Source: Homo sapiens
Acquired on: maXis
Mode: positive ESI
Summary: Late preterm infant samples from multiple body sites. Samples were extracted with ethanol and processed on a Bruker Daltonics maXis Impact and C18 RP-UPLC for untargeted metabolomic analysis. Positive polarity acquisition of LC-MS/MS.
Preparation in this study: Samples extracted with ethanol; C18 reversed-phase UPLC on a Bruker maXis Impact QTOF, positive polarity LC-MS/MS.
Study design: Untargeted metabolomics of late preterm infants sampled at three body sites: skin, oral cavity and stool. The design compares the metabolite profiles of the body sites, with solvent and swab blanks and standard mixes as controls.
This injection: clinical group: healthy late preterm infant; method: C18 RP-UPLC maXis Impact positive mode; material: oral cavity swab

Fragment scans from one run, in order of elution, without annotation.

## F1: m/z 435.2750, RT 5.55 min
(435.276,100)|(433.259,68)|(432.249,4)|(417.260,3)|(263.081,5)|(245.072,5)|(205.125,4)|(189.132,3)|(165.093,4)|(151.080,3)|(137.047,19)|(125.096,5)|(123.079,4)|(121.068,3).

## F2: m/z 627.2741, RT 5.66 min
(627.277,100)|(625.335,15)|(624.313,12)|(624.039,43)|(471.197,14)|(458.183,9)|(457.178,38)|(453.184,29)|(440.173,11)|(439.168,44)|(263.083,20)|(249.067,9)|(227.130,49)|(213.114,22).

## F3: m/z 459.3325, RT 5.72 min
(459.333,100)|(457.317,18)|(457.267,12)|(263.079,4)|(253.146,6)|(245.138,4)|(227.129,5)|(193.122,4)|(155.107,5)|(139.115,4)|(125.095,4)|(125.061,4)|(121.101,4)|(109.101,5).

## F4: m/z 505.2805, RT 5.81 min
(505.284,38)|(503.355,100)|(503.310,53)|(502.343,9)|(502.288,6)|(317.174,37)|(263.085,6)|(219.142,5)|(163.114,6)|(155.105,5)|(135.116,5)|(135.082,5)|(125.098,5)|(107.085,9).

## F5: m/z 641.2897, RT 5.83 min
(641.291,100)|(639.345,9)|(472.199,9)|(471.194,38)|(454.186,18)|(453.183,87)|(415.168,11)|(301.097,10)|(263.083,24)|(245.073,9)|(228.134,7)|(227.130,72)|(189.113,6)|(125.097,5).

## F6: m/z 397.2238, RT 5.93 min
(397.224,100)|(395.245,15)|(353.202,16)|(209.122,17)|(163.114,10)|(159.119,10)|(153.095,14)|(135.081,12)|(125.095,15)|(121.102,13)|(119.087,10)|(109.101,13)|(105.071,10)|(91.055,13).

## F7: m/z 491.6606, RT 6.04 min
(476.115,8)|(475.111,27)|(389.095,10)|(371.085,12)|(335.103,12)|(334.100,100)|(285.068,9)|(267.057,6)|(215.024,11)|(197.014,7)|(184.075,9)|(150.065,7)|(149.061,60)|(105.034,39).

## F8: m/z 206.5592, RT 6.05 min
(201.004,4)|(198.018,5)|(197.014,61)|(180.008,4)|(179.002,44)|(168.994,8)|(160.993,15)|(150.984,11)|(150.062,4)|(117.003,5)|(106.038,10)|(105.034,100)|(95.049,22)|(77.039,8).

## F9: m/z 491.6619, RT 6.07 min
(476.116,9)|(475.111,29)|(389.094,10)|(371.085,13)|(335.103,12)|(334.100,100)|(285.067,11)|(267.057,7)|(215.025,13)|(197.015,7)|(184.075,7)|(150.066,6)|(149.061,68)|(105.034,44).

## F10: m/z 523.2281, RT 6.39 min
(523.228,30)|(521.314,24)|(520.320,10)|(467.162,22)|(439.132,20)|(411.102,18)|(369.186,32)|(313.122,19)|(209.060,18)|(184.075,39)|(181.028,100)|(175.017,13)|(133.103,10)|(83.050,13).

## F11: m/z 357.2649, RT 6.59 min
(357.266,100)|(355.282,2)|(345.197,2)|(164.081,1)|(163.078,47)|(163.048,1)|(161.099,1)|(106.037,3)|(105.035,35).

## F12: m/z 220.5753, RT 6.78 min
(215.026,100)|(198.021,3)|(197.014,73)|(179.004,31)|(168.995,6)|(160.994,16)|(150.986,15)|(106.041,5)|(105.070,4)|(105.035,71)|(95.049,16)|(77.040,12).

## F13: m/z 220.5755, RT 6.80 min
(219.024,4)|(217.028,5)|(216.026,7)|(215.025,100)|(197.014,54)|(179.004,40)|(168.996,7)|(163.077,5)|(160.993,16)|(150.985,13)|(106.039,7)|(105.034,88)|(95.051,19)|(77.039,11).

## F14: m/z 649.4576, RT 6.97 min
(649.459,100)|(647.419,2)|(495.265,1)|(451.236,1)|(353.182,1)|(338.113,4)|(337.212,1)|(337.110,19)|(291.238,1)|(247.211,2)|(184.075,1)|(177.114,2)|(133.087,3)|(89.060,2).

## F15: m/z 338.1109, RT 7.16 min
(338.110,100)|(321.124,25)|(277.099,29)|(251.079,61)|(233.073,48)|(227.105,45)|(207.056,33)|(203.059,23)|(189.044,35)|(109.100,23)|(107.087,32)|(95.087,40)|(93.071,32)|(81.071,31).

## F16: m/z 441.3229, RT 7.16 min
(441.323,100)|(438.266,1)|(427.363,2)|(353.207,2)|(175.108,1)|(173.136,2)|(163.149,1)|(161.134,2)|(149.138,2)|(133.087,3)|(119.086,2)|(95.086,2)|(89.060,3)|(85.103,2).

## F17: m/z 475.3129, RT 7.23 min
(475.311,100)|(473.349,74)|(472.804,31)|(472.303,49)|(450.790,3)|(450.289,2)|(277.097,3)|(251.083,4)|(207.057,4)|(177.113,5)|(133.087,12)|(89.061,12)|(73.027,2)|(71.086,3).

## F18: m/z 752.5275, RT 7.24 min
(752.528,100)|(750.513,2)|(749.506,3).

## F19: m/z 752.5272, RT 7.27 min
(752.528,100)|(749.512,1).

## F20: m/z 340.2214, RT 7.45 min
(340.222,100)|(321.124,12)|(318.709,7)|(318.210,15)|(277.097,18)|(251.082,30)|(249.119,9)|(233.072,19)|(227.107,7)|(207.056,19)|(183.079,8)|(163.076,16)|(161.065,9)|(105.035,18).

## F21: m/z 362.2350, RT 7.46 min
(362.236,100)|(340.222,14)|(321.125,8)|(277.099,13)|(271.132,5)|(251.082,21)|(249.119,4)|(233.070,11)|(207.055,15)|(189.046,5)|(183.080,5)|(181.041,6)|(163.029,5)|(161.065,8).

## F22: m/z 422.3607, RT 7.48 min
(237.055,4)|(199.003,16)|(181.995,4)|(180.991,100)|(162.980,34)|(152.996,45)|(134.985,9)|(133.087,4)|(89.060,4).

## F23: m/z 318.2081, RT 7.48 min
(318.209,100)|(296.195,15)|(277.098,23)|(251.083,40)|(233.072,20)|(207.056,35)|(205.093,11)|(189.045,12)|(183.081,11)|(181.038,10)|(163.029,14)|(161.066,16)|(150.065,18)|(149.060,15).

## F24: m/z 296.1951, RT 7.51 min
(296.196,100)|(277.098,38)|(274.181,18)|(251.082,72)|(233.070,37)|(225.066,12)|(207.056,59)|(205.092,28)|(189.045,17)|(183.081,27)|(181.040,33)|(163.029,33)|(161.066,40)|(139.053,13).

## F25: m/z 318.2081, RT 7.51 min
(318.210,100)|(296.196,12)|(277.098,31)|(251.082,54)|(233.071,20)|(227.106,14)|(207.055,39)|(189.045,13)|(183.080,12)|(181.040,12)|(163.029,10)|(161.066,19)|(150.064,22)|(149.061,28).

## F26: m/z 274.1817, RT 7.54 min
(274.181,65)|(251.084,71)|(233.071,45)|(225.066,17)|(207.056,100)|(189.045,26)|(183.080,52)|(181.039,56)|(163.030,64)|(161.067,55)|(148.059,18)|(145.019,23)|(139.053,27)|(126.043,11).

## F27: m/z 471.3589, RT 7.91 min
(469.343,19)|(469.287,9)|(454.342,48)|(453.339,100)|(426.345,8)|(425.344,34)|(384.336,11)|(383.331,38)|(147.118,11)|(135.119,9)|(125.060,9)|(109.102,18)|(97.065,7)|(95.086,10).

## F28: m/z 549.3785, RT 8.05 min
(549.379,100)|(547.363,20)|(546.410,11)|(546.364,2)|(545.410,1)|(421.224,1)|(402.242,1)|(381.194,1)|(338.119,1)|(337.108,4)|(142.059,1).

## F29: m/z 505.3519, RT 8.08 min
(505.353,100)|(503.383,6)|(503.335,5)|(502.381,19)|(347.220,1)|(337.167,2)|(251.237,1)|(207.103,1)|(156.076,1)|(135.115,1).

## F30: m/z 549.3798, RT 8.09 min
(549.379,100)|(547.411,30)|(547.365,21)|(546.408,96)|(545.404,4)|(337.109,4).

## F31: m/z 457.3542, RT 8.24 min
(457.354,100)|(455.352,15)|(454.338,6)|(441.339,7)|(437.345,10)|(423.328,7)|(421.348,6)|(418.339,5)|(199.026,13)|(149.061,11)|(135.116,6)|(127.039,7)|(109.100,5)|(95.086,5).

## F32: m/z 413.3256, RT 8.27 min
(413.324,100)|(411.320,11)|(157.100,7)|(135.118,5)|(81.069,5).

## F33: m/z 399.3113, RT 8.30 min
(399.310,100)|(397.293,21)|(381.323,5)|(311.296,7)|(147.118,19).

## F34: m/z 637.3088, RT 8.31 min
(637.309,37)|(583.251,6)|(582.248,34)|(581.245,100)|(526.184,9)|(525.182,31)|(469.118,6)|(394.093,7)|(393.088,41)|(338.028,3)|(337.025,30)|(295.110,3)|(239.048,4)|(147.117,9).

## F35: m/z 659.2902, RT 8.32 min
(659.291,100)|(657.456,17)|(656.439,2)|(639.311,2)|(583.247,3)|(582.254,1)|(395.095,1)|(337.110,2)|(317.175,1)|(183.099,1)|(177.115,1)|(153.088,1).

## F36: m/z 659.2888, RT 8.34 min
(659.288,100)|(657.457,43)|(657.390,7)|(656.450,5)|(656.398,2)|(639.326,3)|(337.111,3)|(147.116,3)|(135.122,2).

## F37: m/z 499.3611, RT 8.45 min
(499.361,100)|(497.371,13)|(497.265,3)|(496.836,2)|(496.345,3).

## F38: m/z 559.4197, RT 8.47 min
(559.420,100)|(557.373,8)|(520.310,3)|(519.296,2)|(321.243,4)|(291.193,3)|(262.154,4)|(261.145,8)|(233.116,3).

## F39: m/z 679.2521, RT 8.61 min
(677.451,3)|(367.144,3)|(366.140,22)|(365.138,100)|(338.108,9)|(337.106,46).

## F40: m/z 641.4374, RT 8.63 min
(641.440,100)|(639.437,11)|(638.427,4)|(529.352,3)|(345.198,3)|(338.109,4)|(337.106,13)|(326.202,4)|(325.200,14)|(305.154,3)|(303.142,7)|(283.263,3)|(123.080,3)|(89.060,3).

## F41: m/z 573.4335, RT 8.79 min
(573.435,100)|(571.411,9)|(570.402,2)|(365.135,7)|(338.113,2)|(337.104,11)|(261.111,8)|(259.100,2)|(149.060,4).

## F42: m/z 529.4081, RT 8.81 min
(529.408,100)|(527.389,5)|(527.345,3)|(133.091,2).

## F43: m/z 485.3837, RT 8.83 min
(485.383,100)|(483.361,6)|(166.097,3).

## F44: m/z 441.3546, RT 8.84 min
(441.357,100)|(439.356,7)|(427.351,3)|(426.343,3)|(425.345,16)|(424.334,3)|(423.332,10)|(389.169,4)|(315.094,4)|(233.081,3)|(161.132,4).

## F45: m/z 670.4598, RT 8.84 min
(670.459,100)|(668.516,3)|(668.458,2)|(667.510,7)|(667.445,7)|(667.406,4)|(563.366,3)|(407.202,4)|(387.240,2)|(365.139,5)|(337.109,4)|(175.139,3)|(149.058,2)|(117.091,5).

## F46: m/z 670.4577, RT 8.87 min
(670.460,100)|(668.498,5)|(668.426,4)|(667.508,9)|(667.415,3)|(621.424,5)|(505.332,4)|(407.206,3)|(401.223,3)|(389.249,4)|(365.135,6)|(337.103,3).

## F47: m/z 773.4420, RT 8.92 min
(771.523,2)|(477.339,2)|(461.328,5)|(460.327,32)|(459.325,100)|(338.108,6)|(337.105,27).

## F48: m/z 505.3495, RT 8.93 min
(505.352,100)|(503.337,5)|(502.359,3)|(463.351,3)|(461.330,9)|(365.134,3).

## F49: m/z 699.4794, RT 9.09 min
(699.480,100)|(697.462,6)|(563.376,3)|(509.384,4)|(447.296,2)|(402.232,3)|(401.233,5)|(397.220,2)|(389.259,3)|(349.182,3)|(339.294,3)|(337.110,3)|(227.128,5)|(157.123,3).

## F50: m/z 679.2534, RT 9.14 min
(677.466,2)|(367.144,4)|(366.140,22)|(365.137,100)|(338.109,10)|(337.106,48).

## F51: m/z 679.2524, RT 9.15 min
(367.144,4)|(366.140,19)|(365.137,100)|(338.109,9)|(337.106,45).

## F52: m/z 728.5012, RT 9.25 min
(728.500,100)|(726.845,4)|(726.504,14)|(726.169,21)|(725.840,27)|(725.502,29)|(621.417,3)|(563.378,3)|(505.333,5)|(447.293,3)|(338.108,2)|(337.103,10)|(157.122,2)|(157.106,2).

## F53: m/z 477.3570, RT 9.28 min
(477.357,100)|(362.199,10)|(338.106,4)|(337.103,11)|(306.127,6)|(305.125,5).

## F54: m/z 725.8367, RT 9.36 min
(725.835,100)|(723.396,16)|(621.420,8)|(554.371,7)|(525.356,9)|(505.333,8)|(496.333,10)|(467.818,8)|(467.309,12)|(438.291,12)|(409.266,9)|(337.104,13)|(175.133,8)|(117.091,9).

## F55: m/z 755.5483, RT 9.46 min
(752.520,35)|(679.458,27)|(621.416,38)|(564.385,27)|(563.379,29)|(505.336,51)|(447.297,40)|(389.250,87)|(337.103,37)|(233.178,31)|(186.126,27)|(184.074,100)|(175.133,56)|(117.091,70).

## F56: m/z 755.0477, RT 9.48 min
(753.545,59)|(752.524,57)|(679.457,77)|(621.424,100)|(563.381,62)|(505.335,69)|(447.295,50)|(445.234,49)|(389.249,98)|(337.107,74)|(233.173,46)|(184.075,84)|(175.132,89)|(115.074,55).

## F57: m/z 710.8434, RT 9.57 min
(708.495,7)|(707.499,12)|(447.300,9)|(389.256,8)|(366.140,36)|(365.137,100)|(337.103,10)|(233.173,11)|(175.133,8)|(137.107,11)|(117.089,8)|(115.076,9)|(108.086,10)|(87.045,7).

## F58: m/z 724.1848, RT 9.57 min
(679.457,83)|(621.423,66)|(563.377,54)|(525.862,52)|(505.332,50)|(496.334,99)|(467.312,83)|(447.295,72)|(438.800,63)|(438.293,58)|(409.267,90)|(337.106,55)|(117.091,100)|(99.081,60).

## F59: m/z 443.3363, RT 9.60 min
(443.334,100)|(441.319,4)|(315.097,5)|(259.037,5)|(179.071,4)|(95.087,4).

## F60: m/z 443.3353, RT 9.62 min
(443.336,100)|(441.332,5)|(389.167,6)|(333.112,6)|(315.096,4)|(259.035,4).

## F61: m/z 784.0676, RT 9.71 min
(737.501,29)|(679.458,28)|(621.421,41)|(563.379,39)|(505.343,37)|(447.295,54)|(389.258,49)|(337.108,43)|(233.176,64)|(184.076,47)|(175.133,68)|(117.091,100)|(115.076,53)|(99.082,27).

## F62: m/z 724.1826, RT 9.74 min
(722.322,87)|(721.501,72)|(679.473,58)|(505.337,54)|(496.328,100)|(467.810,74)|(438.293,96)|(429.280,60)|(409.262,69)|(389.254,93)|(337.101,51)|(331.211,53)|(175.136,57)|(117.091,94).

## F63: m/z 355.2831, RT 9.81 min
(355.283,100)|(115.964,8).

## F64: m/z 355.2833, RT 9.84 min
(355.282,100)|(353.199,5)|(326.911,5).

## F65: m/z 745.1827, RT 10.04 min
(745.182,100)|(737.499,6)|(679.464,5)|(621.428,5)|(554.370,7)|(525.350,6)|(496.334,8)|(467.310,7)|(447.296,10)|(438.289,8)|(409.275,10)|(371.242,9)|(117.090,8)|(99.080,5).

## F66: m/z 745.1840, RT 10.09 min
(745.183,100)|(737.512,6)|(679.458,9)|(621.419,8)|(563.384,8)|(525.359,6)|(467.819,7)|(409.264,8)|(380.250,6)|(337.106,6)|(331.219,7)|(233.175,7)|(157.124,7)|(117.090,6).

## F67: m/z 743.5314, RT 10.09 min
(737.501,58)|(554.369,71)|(525.351,49)|(496.836,49)|(496.341,57)|(467.308,49)|(447.293,81)|(438.289,46)|(409.275,100)|(380.250,89)|(337.105,60)|(233.175,52)|(157.104,48)|(117.092,51).

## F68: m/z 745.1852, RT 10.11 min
(745.182,100)|(737.508,11)|(563.376,7)|(554.375,7)|(525.354,9)|(505.336,10)|(496.335,7)|(467.310,9)|(447.296,6)|(438.291,11)|(409.272,7)|(389.253,7)|(175.132,6)|(117.091,9).

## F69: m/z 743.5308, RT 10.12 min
(679.461,82)|(554.876,71)|(505.334,55)|(496.330,72)|(467.311,86)|(447.297,65)|(438.290,59)|(409.267,100)|(389.253,76)|(380.246,56)|(351.229,54)|(337.108,59)|(186.122,56)|(117.092,55).

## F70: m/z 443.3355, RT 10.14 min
(443.336,100)|(441.325,4)|(389.172,8)|(333.101,3)|(315.098,4)|(259.033,6)|(179.072,4).

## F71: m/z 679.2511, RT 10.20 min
(367.141,3)|(366.141,17)|(365.137,100)|(338.107,8)|(337.106,49).

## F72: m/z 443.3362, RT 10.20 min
(443.336,100)|(441.317,3)|(389.168,4)|(315.095,4)|(259.032,3)|(179.070,5).

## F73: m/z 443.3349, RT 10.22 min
(443.334,100)|(441.317,4)|(389.165,3)|(315.103,3)|(259.029,3)|(179.068,5).

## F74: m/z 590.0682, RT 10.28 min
(590.067,100)|(588.075,5)|(559.020,5)|(505.330,4)|(447.294,6)|(389.249,5)|(380.256,5)|(365.134,5)|(333.201,6)|(249.067,4)|(247.052,3)|(203.092,4)|(174.073,6).

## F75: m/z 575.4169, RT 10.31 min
(575.415,100)|(573.418,8)|(572.033,5)|(447.294,6)|(413.368,6)|(412.366,15)|(411.366,12)|(389.257,8)|(337.103,6)|(137.108,7)|(117.091,5)|(115.074,7)|(108.086,6)|(87.045,6).

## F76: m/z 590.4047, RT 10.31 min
(590.404,100)|(505.332,7)|(447.294,5)|(423.204,6)|(409.270,6)|(389.260,6)|(365.140,10)|(249.059,7)|(203.091,10)|(175.068,8)|(174.073,6).

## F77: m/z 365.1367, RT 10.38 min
(365.137,100)|(243.099,5).

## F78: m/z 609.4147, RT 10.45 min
(609.416,100)|(563.376,7)|(505.340,5)|(496.835,3)|(447.294,8)|(389.251,8)|(351.230,3)|(203.091,4)|(183.073,4)|(174.073,4)|(117.091,5).

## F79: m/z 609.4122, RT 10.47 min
(609.414,100)|(563.386,6)|(539.264,3)|(505.333,6)|(467.305,3)|(447.291,6)|(409.271,5)|(390.255,3)|(389.244,4)|(380.245,3)|(329.178,3)|(232.115,6)|(174.071,8)|(117.091,5).

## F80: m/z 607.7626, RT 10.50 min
(563.374,70)|(505.337,100)|(447.295,85)|(438.288,67)|(409.270,68)|(389.255,64)|(371.236,85)|(351.228,66)|(331.211,71)|(313.200,65)|(203.090,76)|(174.073,68)|(117.091,65)|(115.074,72).

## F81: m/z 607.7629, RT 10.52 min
(563.379,98)|(505.340,74)|(496.332,48)|(448.294,74)|(447.295,88)|(438.288,75)|(409.273,80)|(389.253,81)|(313.203,41)|(261.137,56)|(249.061,44)|(232.113,50)|(117.092,100)|(99.082,55).

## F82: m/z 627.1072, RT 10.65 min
(625.034,13)|(624.035,100)|(623.033,12)|(622.018,4)|(621.413,5)|(563.382,4)|(560.017,7)|(542.012,9)|(541.011,5)|(505.335,8)|(467.308,3)|(447.291,5)|(409.264,4)|(117.091,4).

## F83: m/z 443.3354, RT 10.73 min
(443.333,100)|(441.322,3)|(389.169,9)|(343.169,4)|(333.107,2)|(315.099,5)|(277.043,3)|(259.034,7)|(189.007,4)|(183.174,4)|(179.067,5)|(177.031,4)|(117.959,3)|(109.101,2).

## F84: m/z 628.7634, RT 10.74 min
(628.762,100)|(622.422,5)|(621.420,7)|(563.380,8)|(505.328,5)|(496.326,4)|(447.292,12)|(438.288,10)|(409.269,4)|(389.249,8)|(380.248,7)|(232.116,5)|(175.134,7)|(117.089,5).

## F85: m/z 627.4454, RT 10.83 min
(625.038,26)|(624.034,100)|(623.038,4)|(622.030,4)|(563.373,6)|(560.013,6)|(542.009,9)|(505.328,5)|(467.316,5)|(438.290,5)|(389.252,6)|(203.090,6)|(175.133,7)|(174.074,4).

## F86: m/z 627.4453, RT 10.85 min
(625.035,14)|(624.034,100)|(622.418,4)|(621.427,5)|(560.026,6)|(542.005,8)|(541.015,5)|(496.324,4)|(479.999,4)|(447.297,6)|(409.269,4)|(389.253,6)|(371.245,5)|(233.175,4).

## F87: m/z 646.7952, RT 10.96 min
(621.421,30)|(563.383,20)|(505.334,26)|(496.333,15)|(467.814,15)|(467.311,16)|(447.292,38)|(438.789,15)|(409.271,17)|(389.251,31)|(380.251,14)|(337.105,100)|(175.133,15)|(117.091,28).

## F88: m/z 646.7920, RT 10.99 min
(622.439,22)|(621.418,32)|(563.374,38)|(505.340,47)|(467.810,22)|(467.309,21)|(447.290,59)|(438.288,24)|(409.269,42)|(389.250,36)|(380.243,22)|(351.221,21)|(337.105,100)|(331.211,31).

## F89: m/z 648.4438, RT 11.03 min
(648.445,100)|(621.418,9)|(563.376,8)|(505.334,9)|(496.827,6)|(467.312,8)|(447.292,13)|(438.792,5)|(438.290,8)|(389.251,11)|(380.245,8)|(351.226,5)|(338.105,7)|(337.105,63).

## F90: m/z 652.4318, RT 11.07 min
(649.447,8)|(649.115,23)|(648.779,17)|(648.448,5)|(483.233,2)|(365.142,3)|(339.110,4)|(338.108,24)|(337.105,100)|(209.026,2)|(203.094,3)|(183.079,3)|(174.072,3)|(117.961,2).

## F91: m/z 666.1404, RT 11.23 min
(621.419,65)|(563.377,61)|(505.334,61)|(496.327,40)|(467.810,37)|(447.294,100)|(438.291,76)|(409.265,78)|(389.254,55)|(380.246,55)|(313.202,35)|(157.122,38)|(157.103,39)|(117.089,45).
